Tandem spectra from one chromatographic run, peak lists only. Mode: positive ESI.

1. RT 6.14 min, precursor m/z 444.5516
-----
75.957|88;
167.117|94;
224.108|100;
225.038|62;
227.067|63;
239.009|69;
254.042|90;
269.993|85;
273.190|81;
283.159|73;
283.263|90;
284.155|33;
299.215|92;
338.333|65;
339.347|58;
340.242|73;
343.170|37;
351.126|67;
353.019|81;
357.170|71;
358.145|67;
364.225|65;
381.149|52;
381.200|38;
383.277|79;
385.016|63;
385.208|94;
398.295|31;
400.183|90;
406.441|46;
425.329|60;
426.245|79;
428.870|31;
429.385|69;
442.450|83
-----

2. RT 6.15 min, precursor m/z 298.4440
-----
145.098|44;
161.129|70;
218.043|39;
221.027|58;
257.250|100;
275.256|60;
283.226|68
-----

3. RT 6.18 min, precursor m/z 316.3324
-----
80.991|62;
179.143|100;
190.957|100;
199.900|77;
208.076|85;
222.016|98;
244.840|29;
296.303|98;
314.332|85
-----

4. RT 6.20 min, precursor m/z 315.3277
-----
105.031|40;
153.109|73;
177.067|18;
195.137|16;
212.981|71;
213.088|87;
224.925|73;
238.017|75;
248.067|78;
249.021|100;
249.219|69;
269.144|91;
291.980|31;
309.739|75;
313.209|65
-----

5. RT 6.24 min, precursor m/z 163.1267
-----
102.107|34;
105.029|100;
122.058|44;
134.100|24;
145.073|50;
146.088|33;
161.105|36
-----

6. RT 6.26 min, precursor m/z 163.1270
-----
105.031|84;
106.038|69;
120.076|70;
143.993|64;
146.080|57;
147.085|100;
161.103|52
-----

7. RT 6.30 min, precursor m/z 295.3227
-----
81.014|13;
84.040|22;
97.099|23;
107.084|25;
118.978|16;
128.115|15;
133.096|31;
135.077|23;
135.165|8;
140.946|29;
145.099|15;
151.108|32;
160.131|100;
161.140|25;
178.008|16;
191.059|20;
231.215|37;
246.981|24;
249.225|30;
265.183|17;
269.147|17;
277.210|36;
278.209|13;
281.048|19;
293.170|37;
293.240|79
-----

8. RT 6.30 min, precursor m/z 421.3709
-----
122.016|62;
127.110|41;
149.020|39;
157.029|43;
248.089|29;
249.141|36;
252.098|43;
255.242|46;
271.241|15;
280.921|31;
289.131|26;
334.159|62;
338.377|32;
341.157|16;
341.257|32;
342.279|48;
343.093|52;
348.094|49;
353.001|12;
364.214|16;
365.135|37;
366.017|52;
367.701|45;
381.161|21;
383.161|46;
383.188|16;
385.232|30;
386.248|51;
402.204|43;
419.197|100;
419.254|37;
419.804|33
-----

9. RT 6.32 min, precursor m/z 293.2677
-----
78.091|14;
102.089|15;
136.900|22;
142.123|24;
160.018|15;
160.132|100;
161.137|19;
193.122|15;
219.963|8;
231.115|27;
232.050|6;
242.192|13;
246.984|15;
265.092|12;
273.214|21;
277.214|23
-----

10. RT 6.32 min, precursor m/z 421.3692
-----
114.947|16;
193.191|17;
211.205|17;
244.029|16;
271.008|20;
322.185|20;
327.946|14;
332.143|16;
337.207|8;
340.023|8;
341.265|100;
342.268|30;
342.364|13;
343.211|7;
343.270|15;
344.137|15;
344.266|7;
346.185|9;
350.210|15;
353.181|18;
365.137|35;
366.157|16;
378.249|25;
379.175|6;
393.836|21;
401.227|14;
402.955|16;
403.446|5;
417.060|19;
419.127|14;
419.165|18;
419.255|16;
421.371|12
-----

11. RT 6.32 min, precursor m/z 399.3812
-----
86.938|10;
95.080|11;
104.028|14;
133.081|16;
137.047|12;
151.094|16;
184.850|11;
198.902|12;
199.068|11;
202.259|17;
211.103|18;
243.097|14;
257.252|11;
264.956|16;
265.273|18;
277.867|13;
277.984|18;
280.058|12;
281.929|9;
283.213|9;
283.262|21;
294.092|15;
299.159|18;
306.898|13;
306.951|15;
307.090|10;
319.282|100;
320.284|35;
333.174|13;
338.337|15;
357.155|17;
366.725|15;
368.197|13;
381.161|10;
381.204|11;
397.279|11
-----

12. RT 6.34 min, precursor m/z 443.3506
-----
115.033|69;
132.002|88;
133.058|52;
135.000|62;
142.934|94;
143.879|100;
168.016|48;
180.130|66;
195.118|86;
227.133|62;
234.101|97;
255.882|72;
267.134|63;
273.006|46;
283.743|72;
298.895|58;
310.009|57;
310.324|42;
315.003|65;
317.119|63;
353.206|62;
354.243|69;
361.243|58;
362.250|69;
363.246|58;
363.410|78;
366.085|71;
384.186|51;
388.068|63;
401.315|80;
402.867|88;
406.181|69;
415.084|57;
441.201|71;
441.259|58;
441.312|75
-----

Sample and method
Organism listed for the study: Homo sapiens
Mass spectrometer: maXis
Project: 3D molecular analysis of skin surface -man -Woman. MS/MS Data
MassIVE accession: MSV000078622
